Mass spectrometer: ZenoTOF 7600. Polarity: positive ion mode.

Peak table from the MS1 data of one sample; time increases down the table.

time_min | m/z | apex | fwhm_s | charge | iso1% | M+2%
8.51 | 625.251 | 5.0e2 | 1 | - | - | -
8.51 | 1022.770 | 1.8e2 | 1 | - | - | -
8.52 | 803.749 | 4.8e2 | 2 | - | - | -
8.52 | 592.344 | 2.5e2 | 0 | - | - | -
8.52 | 749.834 | 3.7e2 | 1 | - | - | -
8.52 | 592.397 | 3.6e2 | 1 | - | - | -
8.53 | 661.794 | 3.8e2 | 1 | - | - | -
8.53 | 625.142 | 3.7e2 | 1 | - | - | -
8.53 | 865.116 | 3.6e2 | 1 | - | - | -
8.53 | 865.576 | 1.8e2 | 1 | - | - | -
8.53 | 662.089 | 2.5e2 | 1 | - | - | -
8.53 | 562.826 | 1.9e2 | 1 | - | - | -
8.53 | 504.109 | 1.7e2 | 2 | - | - | -
8.53 | 937.542 | 4.7e2 | 1 | - | - | -
8.53 | 803.890 | 2.2e2 | 1 | - | - | -
8.53 | 662.030 | 2.9e2 | 1 | - | - | -
8.54 | 703.345 | 4.0e2 | 1 | - | - | -
8.54 | 1022.134 | 2.8e2 | 1 | - | - | -
8.54 | 1249.827 | 2.1e2 | 1 | - | - | -
8.54 | 741.195 | 1.8e2 | 2 | - | - | -
8.54 | 703.471 | 2.4e2 | 1 | - | - | -
8.54 | 592.395 | 3.1e2 | 1 | - | - | -
8.54 | 625.027 | 2.2e2 | 1 | - | - | -
8.54 | 693.560 | 1.8e2 | 1 | - | - | -
8.55 | 1022.498 | 4.9e2 | 1 | - | - | -
8.55 | 1125.044 | 4.3e2 | 1 | - | - | -
8.55 | 831.469 | 8.1e2 | 4 | - | - | -
8.55 | 832.073 | 2.8e2 | 1 | - | - | -
8.55 | 1022.773 | 3.5e2 | 1 | - | - | -
8.55 | 803.320 | 2.7e2 | 1 | - | - | -
8.56 | 703.220 | 4.7e2 | 1 | - | - | -
8.56 | 831.870 | 3.6e2 | 4 | - | - | -
8.56 | 661.794 | 3.0e2 | 0 | - | - | -
8.56 | 562.725 | 2.7e2 | 1 | - | - | -
8.56 | 625.308 | 2.1e2 | 1 | - | - | -
8.56 | 693.059 | 5.3e2 | 5 | - | - | -
8.56 | 625.196 | 4.8e2 | 1 | - | - | -
8.56 | 693.393 | 2.4e2 | 3 | - | - | -
8.56 | 803.823 | 1.8e2 | 1 | - | - | -
8.56 | 625.251 | 2.2e2 | 1 | - | - | -
8.56 | 749.768 | 2.0e2 | 1 | - | - | -
8.57 | 865.345 | 5.2e2 | 1 | - | - | -
8.57 | 1124.345 | 3.3e2 | 1 | - | - | -
8.57 | 703.034 | 3.0e2 | 1 | - | - | -
8.57 | 662.089 | 2.4e2 | 1 | - | - | -
8.57 | 703.405 | 2.5e2 | 1 | - | - | -
8.57 | 625.364 | 2.4e2 | 1 | - | - | -
8.57 | 692.891 | 5.3e2 | 1 | - | - | -
8.57 | 625.082 | 2.2e2 | 1 | - | - | -
8.58 | 750.167 | 3.9e2 | 1 | - | - | -
8.58 | 803.392 | 3.5e2 | 2 | - | - | -
8.58 | 703.094 | 2.8e2 | 1 | - | - | -
8.58 | 592.187 | 1.9e2 | 1 | - | - | -
8.58 | 831.269 | 7.1e2 | 4 | 1 | 12 | -
8.58 | 831.670 | 6.7e2 | 3 | - | - | -
8.58 | 703.218 | 5.8e2 | 1 | - | - | -
8.58 | 865.113 | 2.5e2 | 1 | - | - | -
8.58 | 693.226 | 6.0e2 | 1 | - | - | -
8.59 | 662.088 | 2.7e2 | 1 | - | - | -
8.59 | 661.855 | 4.1e2 | 1 | - | - | -
8.59 | 592.346 | 3.6e2 | 1 | - | - | -
8.59 | 1022.224 | 3.2e2 | 2 | - | - | -
8.59 | 1249.274 | 3.2e2 | 1 | - | - | -
8.59 | 865.423 | 3.0e2 | 1 | - | - | -
8.59 | 937.291 | 3.5e2 | 1 | - | - | -
8.59 | 937.036 | 1.8e2 | 1 | - | - | -
8.60 | 865.269 | 4.8e2 | 1 | - | - | -
8.60 | 625.252 | 3.0e2 | 1 | - | - | -
8.60 | 625.140 | 2.7e2 | 2 | - | - | -
8.60 | 592.449 | 1.9e2 | 1 | - | - | -
8.60 | 741.196 | 1.9e2 | 3 | - | - | -
8.61 | 703.405 | 3.4e2 | 1 | - | - | -
8.61 | 831.068 | 2.9e2 | 3 | - | - | -
8.61 | 592.291 | 2.0e2 | 1 | - | - | -
8.61 | 669.177 | 2.5e2 | 2 | - | - | -
8.61 | 703.030 | 2.5e2 | 1 | - | - | -
8.61 | 849.975 | 2.0e2 | 1 | - | - | -
8.62 | 803.462 | 6.3e2 | 1 | - | - | -
8.62 | 661.912 | 4.6e2 | 1 | - | - | -
8.62 | 803.320 | 2.5e2 | 1 | - | - | -
8.62 | 750.235 | 1.9e2 | 1 | - | - | -
8.62 | 750.165 | 5.2e2 | 1 | - | - | -
8.62 | 1022.499 | 4.5e2 | 1 | - | - | -
8.62 | 703.095 | 3.8e2 | 1 | - | - | -
8.62 | 865.423 | 3.5e2 | 1 | - | - | -
8.62 | 703.156 | 5.4e2 | 1 | - | - | -
8.62 | 703.408 | 3.8e2 | 1 | - | - | -
8.62 | 937.376 | 3.6e2 | 1 | - | - | -
8.62 | 865.576 | 1.9e2 | 1 | - | - | -
8.62 | 850.051 | 1.7e2 | 2 | - | - | -
8.63 | 865.346 | 4.6e2 | 1 | - | - | -
8.63 | 625.307 | 1.9e2 | 1 | - | - | -
8.63 | 803.534 | 5.6e2 | 1 | - | - | -
8.63 | 1022.220 | 3.2e2 | 1 | - | - | -
8.63 | 803.321 | 2.8e2 | 1 | 2 | 53 | -
8.63 | 661.795 | 2.2e2 | 1 | - | - | -
8.64 | 662.028 | 2.8e2 | 1 | - | - | -
8.64 | 803.680 | 5.2e2 | 1 | - | - | -
8.64 | 661.912 | 4.6e2 | 1 | - | - | -
8.64 | 1249.273 | 2.8e2 | 1 | - | - | -
8.65 | 1022.587 | 4.7e2 | 1 | - | - | -
8.65 | 661.854 | 3.6e2 | 0 | - | - | -
8.65 | 703.281 | 4.0e2 | 1 | - | - | -
8.65 | 703.406 | 1.9e2 | 1 | - | - | -
8.65 | 592.395 | 2.7e2 | 1 | - | - | -
8.65 | 504.109 | 1.9e2 | 1 | - | - | -
8.66 | 625.196 | 4.3e2 | 1 | - | - | -
8.66 | 703.344 | 3.1e2 | 2 | - | - | -
8.66 | 937.291 | 2.9e2 | 2 | - | - | -
8.66 | 662.030 | 2.2e2 | 1 | - | - | -
8.66 | 789.262 | 2.1e2 | 1 | - | - | -
8.66 | 750.233 | 2.1e2 | 1 | - | - | -
8.66 | 749.968 | 3.1e2 | 1 | - | - | -
8.66 | 1022.678 | 2.1e2 | 1 | - | - | -
8.66 | 750.166 | 5.1e2 | 1 | - | - | -
8.66 | 1022.407 | 4.3e2 | 1 | - | - | -
8.66 | 661.853 | 1.9e2 | 1 | - | - | -
8.66 | 865.036 | 1.7e2 | 2 | - | - | -
8.67 | 937.539 | 1.7e2 | 3 | - | - | -
8.67 | 1022.771 | 2.3e2 | 1 | - | - | -
8.67 | 937.371 | 3.6e2 | 1 | - | - | -
8.67 | 703.092 | 2.6e2 | 1 | - | - | -
8.67 | 803.392 | 2.2e2 | 2 | - | - | -
8.68 | 661.911 | 3.5e2 | 1 | - | - | -
8.68 | 661.970 | 3.5e2 | 1 | - | - | -
8.68 | 625.140 | 3.1e2 | 1 | - | - | -
8.68 | 625.196 | 2.5e2 | 1 | - | - | -
8.68 | 1022.044 | 2.3e2 | 1 | - | - | -
8.68 | 1124.648 | 3.3e2 | 1 | - | - | -
8.68 | 803.751 | 2.5e2 | 1 | - | - | -
8.68 | 1022.224 | 2.4e2 | 1 | - | - | -
8.68 | 592.343 | 1.9e2 | 3 | - | - | -
8.69 | 865.191 | 3.8e2 | 1 | - | - | -
8.69 | 749.900 | 3.5e2 | 1 | - | - | -
8.69 | 703.344 | 2.7e2 | 1 | - | - | -
8.69 | 1022.677 | 4.3e2 | 1 | - | - | -
8.69 | 703.158 | 3.3e2 | 1 | - | - | -
8.69 | 661.854 | 2.9e2 | 1 | - | - | -
8.70 | 625.195 | 2.5e2 | 1 | - | - | -
8.71 | 865.116 | 4.9e2 | 1 | - | - | -
8.71 | 749.965 | 3.5e2 | 1 | - | - | -
8.71 | 749.833 | 1.8e2 | 1 | - | - | -
8.72 | 1124.445 | 5.6e2 | 1 | - | - | -
8.72 | 750.098 | 3.1e2 | 2 | - | - | -
8.72 | 803.749 | 3.5e2 | 1 | - | - | -
8.72 | 661.913 | 3.2e2 | 1 | - | - | -
8.72 | 662.030 | 2.9e2 | 1 | - | - | -
8.72 | 803.390 | 2.8e2 | 1 | - | - | -
8.72 | 703.092 | 1.9e2 | 1 | - | - | -
8.72 | 625.307 | 1.8e2 | 1 | - | - | -
8.72 | 803.464 | 5.7e2 | 1 | - | - | -
8.72 | 749.898 | 2.3e2 | 1 | - | - | -
8.72 | 703.218 | 3.7e2 | 2 | - | - | -
8.73 | 1249.495 | 2.5e2 | 2 | - | - | -
8.73 | 865.344 | 2.4e2 | 2 | - | - | -
8.73 | 937.123 | 2.0e2 | 1 | 3 | 111 | -
8.73 | 865.267 | 3.4e2 | 2 | - | - | -
8.73 | 803.751 | 2.2e2 | 1 | - | - | -
8.73 | 750.168 | 4.7e2 | 1 | - | - | -
8.73 | 865.425 | 7.0e2 | 1 | - | - | -
8.73 | 703.155 | 3.3e2 | 1 | - | - | -
8.73 | 625.305 | 2.1e2 | 1 | - | - | -
8.73 | 1124.849 | 2.9e2 | 1 | - | - | -
8.74 | 803.391 | 3.2e2 | 1 | - | - | -
8.74 | 1022.588 | 3.0e2 | 1 | - | - | -
8.74 | 661.795 | 2.6e2 | 1 | - | - | -
8.74 | 703.030 | 2.4e2 | 1 | - | - | -
8.74 | 1022.315 | 2.3e2 | 3 | - | - | -
8.74 | 803.748 | 1.9e2 | 1 | - | - | -
8.74 | 937.541 | 1.7e2 | 1 | - | - | -
8.74 | 865.188 | 3.1e2 | 1 | - | - | -
8.74 | 750.299 | 1.7e2 | 1 | - | - | -
8.75 | 1022.497 | 3.3e2 | 1 | - | - | -
8.75 | 802.167 | 2.4e2 | 1 | - | - | -
8.75 | 1249.606 | 2.1e2 | 1 | - | - | -
8.76 | 865.423 | 1.7e2 | 1 | - | - | -
8.76 | 1022.228 | 3.5e2 | 1 | - | - | -
8.76 | 749.966 | 3.8e2 | 1 | - | - | -
8.76 | 750.168 | 3.2e2 | 1 | - | - | -
8.76 | 803.607 | 3.1e2 | 2 | - | - | -
8.76 | 703.344 | 2.3e2 | 1 | - | - | -
8.77 | 1022.405 | 4.5e2 | 1 | - | - | -
8.77 | 661.797 | 2.0e2 | 1 | - | - | -
8.77 | 803.389 | 3.0e2 | 1 | - | - | -
8.77 | 1124.747 | 2.9e2 | 1 | - | - | -
8.77 | 865.115 | 2.7e2 | 1 | - | - | -
8.78 | 1022.592 | 2.2e2 | 1 | - | - | -
8.78 | 803.535 | 3.8e2 | 1 | - | - | -
8.78 | 749.899 | 2.6e2 | 1 | - | - | -
8.78 | 1022.497 | 2.3e2 | 1 | - | - | -
8.78 | 661.852 | 2.3e2 | 1 | - | - | -
8.79 | 865.269 | 2.8e2 | 1 | - | - | -
8.79 | 703.093 | 2.7e2 | 1 | - | - | -
8.79 | 803.679 | 2.4e2 | 1 | - | - | -
8.79 | 703.219 | 3.2e2 | 1 | - | - | -
8.79 | 661.970 | 3.6e2 | 1 | - | - | -
8.79 | 703.155 | 2.6e2 | 1 | - | - | -
8.79 | 750.167 | 2.1e2 | 1 | - | - | -
8.79 | 536.169 | 2.6e2 | 1 | - | - | -
8.79 | 625.195 | 2.2e2 | 1 | - | - | -
8.79 | 865.190 | 2.0e2 | 1 | - | - | -
8.79 | 803.897 | 1.8e2 | 1 | - | - | -
8.79 | 1249.498 | 1.7e2 | 1 | - | - | -
8.80 | 703.032 | 2.5e2 | 1 | - | - | -
8.80 | 865.345 | 2.1e2 | 2 | - | - | -
8.80 | 1124.345 | 1.8e2 | 1 | - | - | -
8.80 | 662.031 | 2.7e2 | 1 | - | - | -
8.80 | 803.391 | 1.9e2 | 1 | - | - | -
8.80 | 803.819 | 1.8e2 | 1 | - | - | -
8.81 | 803.463 | 3.3e2 | 1 | - | - | -
8.81 | 1124.648 | 2.3e2 | 3 | - | - | -
8.81 | 703.281 | 3.3e2 | 1 | - | - | -
8.81 | 749.966 | 2.7e2 | 1 | - | - | -
8.81 | 1124.746 | 2.5e2 | 1 | - | - | -
8.81 | 703.156 | 2.5e2 | 1 | - | - | -
8.82 | 750.036 | 4.6e2 | 1 | - | - | -
8.82 | 865.419 | 3.3e2 | 1 | - | - | -
8.82 | 661.971 | 2.9e2 | 1 | - | - | -
8.82 | 937.290 | 2.5e2 | 2 | - | - | -
8.82 | 661.853 | 2.3e2 | 1 | - | - | -
8.82 | 937.123 | 3.2e2 | 1 | - | - | -
8.83 | 750.232 | 1.8e2 | 1 | - | - | -
8.83 | 803.606 | 4.3e2 | 1 | - | - | -
8.83 | 741.197 | 2.2e2 | 1 | 1 | 76 | -
8.83 | 703.221 | 4.3e2 | 1 | - | - | -
8.83 | 625.088 | 2.3e2 | 1 | - | - | -
8.83 | 703.092 | 1.8e2 | 1 | - | - | -
8.83 | 750.168 | 1.8e2 | 1 | - | - | -
8.84 | 803.751 | 2.6e2 | 1 | - | - | -
8.84 | 1249.272 | 2.0e2 | 1 | 3 | 120 | -
8.85 | 803.536 | 4.2e2 | 1 | - | - | -
8.85 | 1022.497 | 2.5e2 | 1 | - | - | -
8.85 | 625.140 | 2.2e2 | 2 | - | - | -
8.85 | 703.093 | 2.3e2 | 1 | - | - | -
8.86 | 750.098 | 3.3e2 | 1 | - | - | -
8.86 | 1249.499 | 2.3e2 | 1 | - | - | -
8.86 | 865.189 | 2.1e2 | 1 | - | - | -
8.87 | 803.537 | 3.2e2 | 1 | - | - | -
8.87 | 668.179 | 2.1e2 | 1 | - | - | -
8.87 | 661.912 | 1.7e2 | 1 | - | - | -
8.87 | 1249.605 | 1.8e2 | 1 | - | - | -
8.87 | 749.898 | 2.4e2 | 1 | - | - | -
8.87 | 742.197 | 1.8e2 | 2 | - | - | -
8.88 | 1022.500 | 2.8e2 | 1 | - | - | -
8.88 | 703.343 | 2.0e2 | 1 | - | - | -
8.88 | 661.970 | 2.6e2 | 1 | - | - | -
8.89 | 1124.345 | 1.8e2 | 2 | - | - | -
8.89 | 661.913 | 2.1e2 | 1 | - | - | -
8.89 | 803.536 | 4.0e2 | 1 | - | - | -
8.89 | 750.033 | 3.3e2 | 1 | - | - | -
8.90 | 703.095 | 2.6e2 | 1 | - | - | -
8.90 | 662.088 | 1.7e2 | 1 | - | - | -
8.90 | 703.218 | 2.7e2 | 1 | - | - | -
8.90 | 803.462 | 1.8e2 | 2 | - | - | -
8.90 | 1124.446 | 1.8e2 | 1 | - | - | -
8.91 | 937.288 | 2.5e2 | 1 | - | - | -
8.92 | 661.971 | 2.1e2 | 1 | - | - | -
8.92 | 599.435 | 3.0e2 | 1 | - | - | -
8.92 | 668.179 | 2.8e2 | 1 | - | - | -
8.92 | 1022.495 | 2.0e2 | 1 | - | - | -
8.93 | 750.031 | 2.8e2 | 1 | - | - | -
8.93 | 865.345 | 2.2e2 | 1 | - | - | -
8.93 | 536.165 | 2.2e2 | 1 | 1 | 50 | -
8.93 | 664.200 | 2.2e2 | 4 | 3 | 122 | -
8.94 | 937.288 | 2.2e2 | 1 | - | - | -
8.94 | 661.912 | 2.1e2 | 1 | - | - | -
8.94 | 703.345 | 2.4e2 | 1 | - | - | -
8.94 | 750.099 | 1.8e2 | 3 | - | - | -
8.94 | 803.534 | 2.1e2 | 1 | - | - | -
8.94 | 865.191 | 2.1e2 | 1 | - | - | -
8.95 | 750.032 | 2.5e2 | 1 | - | - | -
8.95 | 1124.648 | 2.2e2 | 1 | - | - | -
8.95 | 749.965 | 2.3e2 | 1 | - | - | -
8.95 | 666.002 | 2.2e2 | 1 | - | - | -
8.95 | 703.279 | 2.8e2 | 1 | - | - | -
8.95 | 796.637 | 2.1e2 | 1 | - | - | -
8.95 | 1022.318 | 1.7e2 | 1 | - | - | -
8.96 | 797.039 | 4.8e2 | 3 | - | - | -
8.96 | 797.240 | 3.3e2 | 4 | - | - | -
8.96 | 803.608 | 2.7e2 | 2 | - | - | -
8.96 | 865.344 | 2.4e2 | 1 | - | - | -
8.96 | 937.207 | 2.2e2 | 1 | - | - | -
8.97 | 750.033 | 2.1e2 | 1 | - | - | -
8.97 | 664.368 | 2.6e2 | 3 | - | - | -
8.97 | 803.750 | 2.6e2 | 1 | - | - | -
8.97 | 803.467 | 1.8e2 | 1 | - | - | -
8.98 | 1022.405 | 2.0e2 | 1 | - | - | -
8.98 | 797.439 | 2.3e2 | 3 | - | - | -
8.98 | 797.640 | 2.0e2 | 1 | - | - | -
8.98 | 803.391 | 2.4e2 | 1 | - | - | -
8.98 | 1022.318 | 2.4e2 | 1 | - | - | -
8.98 | 796.838 | 5.3e2 | 4 | - | - | -
8.98 | 865.345 | 2.2e2 | 1 | - | - | -
8.99 | 750.101 | 2.5e2 | 1 | - | - | -
9.00 | 1022.496 | 2.1e2 | 1 | - | - | -
9.01 | 796.640 | 1.9e2 | 1 | - | - | -
9.01 | 703.282 | 1.7e2 | 1 | - | - | -
9.02 | 703.219 | 3.2e2 | 1 | - | - | -
9.02 | 803.681 | 1.9e2 | 1 | - | - | -
9.02 | 1124.756 | 1.7e2 | 1 | - | - | -
9.03 | 703.093 | 2.7e2 | 1 | - | - | -
9.03 | 1124.547 | 2.2e2 | 1 | - | - | -
9.04 | 937.455 | 1.8e2 | 0 | - | - | -
9.04 | 803.607 | 2.3e2 | 1 | - | - | -
9.04 | 666.002 | 2.3e2 | 1 | - | - | -
9.05 | 744.200 | 2.8e2 | 1 | - | - | -
9.05 | 625.250 | 3.2e2 | 1 | - | - | -
9.05 | 750.032 | 2.7e2 | 1 | - | - | -
9.05 | 1124.648 | 2.3e2 | 1 | - | - | -
9.05 | 703.404 | 2.1e2 | 1 | - | - | -
9.06 | 749.897 | 3.1e2 | 1 | - | - | -
9.07 | 741.196 | 2.2e2 | 5 | - | - | -
9.07 | 749.966 | 1.7e2 | 1 | - | - | -
9.08 | 1022.497 | 2.4e2 | 1 | - | - | -
9.08 | 662.030 | 2.2e2 | 1 | - | - | -
9.09 | 665.904 | 1.7e2 | 1 | - | - | -
9.09 | 536.167 | 2.3e2 | 1 | - | - | -
9.10 | 668.179 | 2.2e2 | 3 | - | - | -
9.11 | 1124.649 | 2.0e2 | 1 | - | - | -
9.11 | 750.032 | 2.2e2 | 1 | - | - | -
9.12 | 865.422 | 1.7e2 | 3 | - | - | -
9.13 | 750.034 | 1.7e2 | 1 | - | - | -
9.13 | 865.193 | 1.7e2 | 1 | - | - | -
9.13 | 750.099 | 2.2e2 | 1 | - | - | -
9.14 | 735.950 | 2.0e2 | 1 | - | - | -
9.14 | 736.003 | 2.3e2 | 1 | - | - | -
9.15 | 865.348 | 3.6e2 | 1 | - | - | -
9.16 | 699.152 | 2.1e2 | 1 | - | - | -
9.16 | 1022.315 | 1.8e2 | 1 | - | - | -
9.16 | 1022.590 | 2.0e2 | 1 | - | - | -
9.17 | 776.839 | 2.2e2 | 1 | - | - | -
9.18 | 803.464 | 1.7e2 | 2 | - | - | -
9.18 | 750.100 | 1.7e2 | 1 | - | - | -
9.19 | 785.675 | 2.6e2 | 1 | - | - | -
9.19 | 785.072 | 4.9e2 | 4 | - | - | -
9.19 | 785.474 | 4.6e2 | 2 | - | - | -
9.19 | 741.202 | 2.4e2 | 1 | - | - | -
9.19 | 1124.548 | 2.0e2 | 1 | - | - | -
9.20 | 654.563 | 2.1e2 | 3 | - | - | -
9.20 | 522.138 | 2.4e2 | 1 | - | - | -
9.20 | 654.395 | 2.3e2 | 2 | 3 | 83 | -
9.21 | 785.273 | 4.4e2 | 5 | - | - | -
9.21 | 1124.546 | 2.4e2 | 1 | - | - | -
9.21 | 750.034 | 1.9e2 | 2 | - | - | -
9.22 | 635.728 | 2.3e2 | 1 | - | - | -
9.22 | 865.265 | 2.3e2 | 1 | - | - | -
9.22 | 784.872 | 2.2e2 | 1 | - | - | -
9.22 | 781.246 | 2.8e2 | 1 | - | - | -
9.23 | 802.163 | 2.1e2 | 1 | - | - | -
9.23 | 665.954 | 1.9e2 | 1 | - | - | -
9.23 | 699.152 | 1.7e2 | 1 | - | - | -
9.23 | 735.896 | 4.0e2 | 1 | - | - | -
9.23 | 1124.646 | 1.8e2 | 2 | - | - | -
9.24 | 608.179 | 2.0e2 | 1 | - | - | -
9.24 | 750.035 | 2.0e2 | 1 | - | - | -
9.25 | 803.676 | 1.8e2 | 1 | - | - | -
9.26 | 505.102 | 1.8e2 | 6 | - | - | -
9.28 | 937.457 | 3.0e2 | 1 | - | - | -
9.28 | 865.267 | 1.9e2 | 1 | - | - | -
9.28 | 749.966 | 2.4e2 | 1 | - | - | -
9.28 | 699.050 | 1.8e2 | 1 | - | - | -
9.31 | 865.036 | 1.9e2 | 1 | - | - | -
9.31 | 803.390 | 1.7e2 | 1 | - | - | -
9.31 | 1124.447 | 1.7e2 | 1 | - | - | -
9.31 | 865.190 | 1.8e2 | 1 | - | - | -
9.31 | 1022.408 | 4.4e2 | 1 | - | - | -
9.31 | 666.003 | 2.7e2 | 1 | - | - | -
9.32 | 750.032 | 2.2e2 | 1 | - | - | -
9.32 | 937.290 | 1.9e2 | 1 | - | - | -
9.33 | 668.178 | 1.8e2 | 4 | - | - | -
9.33 | 750.099 | 1.8e2 | 1 | - | - | -
9.34 | 741.197 | 1.9e2 | 1 | - | - | -
9.36 | 865.110 | 2.4e2 | 1 | - | - | -
9.38 | 749.969 | 1.9e2 | 1 | - | - | -
9.39 | 750.033 | 1.7e2 | 1 | - | - | -
9.41 | 801.157 | 6.7e2 | 1 | - | - | -
9.41 | 505.100 | 2.0e2 | 2 | - | - | -
9.41 | 741.196 | 1.9e2 | 1 | - | - | -
9.42 | 865.267 | 1.8e2 | 1 | - | - | -
9.42 | 519.140 | 9.5e2 | 752 | - | - | -
9.43 | 703.345 | 2.6e2 | 1 | - | - | -
9.44 | 1124.541 | 1.9e2 | 1 | - | - | -
9.48 | 669.177 | 1.7e2 | 3 | - | - | -
9.54 | 669.177 | 2.2e2 | 2 | - | - | -
9.55 | 865.345 | 1.9e2 | 1 | - | - | -
9.55 | 703.154 | 2.8e2 | 1 | - | - | -
9.56 | 803.607 | 1.7e2 | 1 | - | - | -
9.56 | 651.145 | 1.7e2 | 1 | - | - | -
9.58 | 750.102 | 2.0e2 | 1 | - | - | -
9.64 | 803.605 | 1.7e2 | 1 | - | - | -
9.65 | 703.219 | 2.1e2 | 1 | - | - | -
9.65 | 610.183 | 2.6e2 | 1 | - | - | -
9.68 | 741.194 | 2.0e2 | 1 | - | - | -
9.70 | 536.167 | 3.0e2 | 1 | - | - | -
9.78 | 505.100 | 1.9e2 | 13 | - | - | -
9.80 | 750.098 | 2.0e2 | 1 | - | - | -
9.82 | 564.357 | 1.7e2 | 1 | - | - | -
9.83 | 742.196 | 1.9e2 | 1 | 1 | 63 | -
9.90 | 1124.546 | 2.0e2 | 1 | - | - | -
9.90 | 727.144 | 1.7e2 | 1 | 1 | 42 | -
